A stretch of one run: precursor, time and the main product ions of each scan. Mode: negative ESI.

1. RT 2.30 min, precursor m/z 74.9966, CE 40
> 50 % | 59.967

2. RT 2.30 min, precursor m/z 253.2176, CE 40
> 50 % | 253.218
≤ 10 % | 231.828

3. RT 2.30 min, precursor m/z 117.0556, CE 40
> 50 % | 99.926

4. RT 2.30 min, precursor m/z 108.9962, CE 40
> 50 % | 76.970
10–50 % | 108.996,94.981
≤ 10 % | 90.986

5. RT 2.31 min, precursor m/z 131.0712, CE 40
> 50 % | 115.921,85.066,100.934,131.072
10–50 % | 73.981,62.030,60.055,52.915

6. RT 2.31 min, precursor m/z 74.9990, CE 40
> 50 % | 50.120,70.089

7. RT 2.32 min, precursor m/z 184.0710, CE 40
> 50 % | 140.081,184.071
≤ 10 % | 83.060

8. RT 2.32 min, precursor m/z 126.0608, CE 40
> 50 % | 126.061
10–50 % | 63.724,78.385,107.662,83.965,103.155

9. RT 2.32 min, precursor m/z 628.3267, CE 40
> 50 % | 78.959,152.996
10–50 % | 304.267,481.237,304.233,285.953,281.930,339.052,286.940

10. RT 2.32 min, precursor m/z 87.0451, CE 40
> 50 % | 87.045
≤ 10 % | 54.167,52.695,57.243,57.388,85.457,51.164,50.642

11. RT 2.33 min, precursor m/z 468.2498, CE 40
> 50 % | 78.959
10–50 % | 255.233,125.001,180.020,111.957,96.969,152.997
≤ 10 % | 304.264,307.974,269.213,250.030

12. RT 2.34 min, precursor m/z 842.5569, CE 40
> 50 % | 255.233,78.959,279.232,303.233
10–50 % | 125.001,582.754,450.515,152.997,86.972,66.069,495.585,60.073,570.016,79.101

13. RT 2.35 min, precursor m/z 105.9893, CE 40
> 50 % | 59.996,78.959
10–50 % | 65.284,83.337

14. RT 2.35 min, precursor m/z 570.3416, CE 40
> 50 % | 304.258,152.996,78.959
10–50 % | 50.076

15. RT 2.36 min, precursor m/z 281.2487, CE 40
> 50 % | 281.249
≤ 10 % | 70.311,200.027,72.899

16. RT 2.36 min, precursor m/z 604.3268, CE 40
> 50 % | 78.959,152.996,457.236,227.030
10–50 % | 304.257,215.924,220.907

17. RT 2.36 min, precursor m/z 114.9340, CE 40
> 50 % | 114.934
10–50 % | 97.931
≤ 10 % | 70.009

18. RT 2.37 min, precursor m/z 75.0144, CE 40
> 50 % | 69.710,64.108,66.494,69.490

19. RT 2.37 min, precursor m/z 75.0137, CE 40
> 50 % | 75.009

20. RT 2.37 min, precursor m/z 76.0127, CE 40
> 50 % | 76.012
≤ 10 % | 57.772,55.644,62.207

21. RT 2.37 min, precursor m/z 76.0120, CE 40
> 50 % | 76.012
≤ 10 % | 51.398,63.293,62.700

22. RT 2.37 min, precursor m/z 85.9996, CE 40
> 50 % | 86.000
≤ 10 % | 60.272

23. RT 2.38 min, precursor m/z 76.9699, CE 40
> 50 % | 76.970
≤ 10 % | 59.985,59.967

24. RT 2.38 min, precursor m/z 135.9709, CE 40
> 50 % | 109.942,135.971
≤ 10 % | 100.926

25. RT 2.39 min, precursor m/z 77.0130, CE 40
> 50 % | 59.985,77.013
10–50 % | 59.967,61.993,50.996,62.523,62.095

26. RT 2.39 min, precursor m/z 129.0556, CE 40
> 50 % | 72.516,81.131,97.162,63.733

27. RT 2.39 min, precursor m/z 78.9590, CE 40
> 50 % | 78.959
≤ 10 % | 55.525

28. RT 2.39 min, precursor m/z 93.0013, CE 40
> 50 % | 65.040,74.991,76.988
10–50 % | 93.001

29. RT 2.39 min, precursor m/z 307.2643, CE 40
> 50 % | 307.264
10–50 % | 87.045,237.124
≤ 10 % | 207.266,96.960,143.948,159.180

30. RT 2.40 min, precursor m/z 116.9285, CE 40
> 50 % | 100.926

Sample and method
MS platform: Thermo Q Exactive HF-X Orbitrap
Run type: pooled QC
Method: negative ion data-dependent MS/MS
Sample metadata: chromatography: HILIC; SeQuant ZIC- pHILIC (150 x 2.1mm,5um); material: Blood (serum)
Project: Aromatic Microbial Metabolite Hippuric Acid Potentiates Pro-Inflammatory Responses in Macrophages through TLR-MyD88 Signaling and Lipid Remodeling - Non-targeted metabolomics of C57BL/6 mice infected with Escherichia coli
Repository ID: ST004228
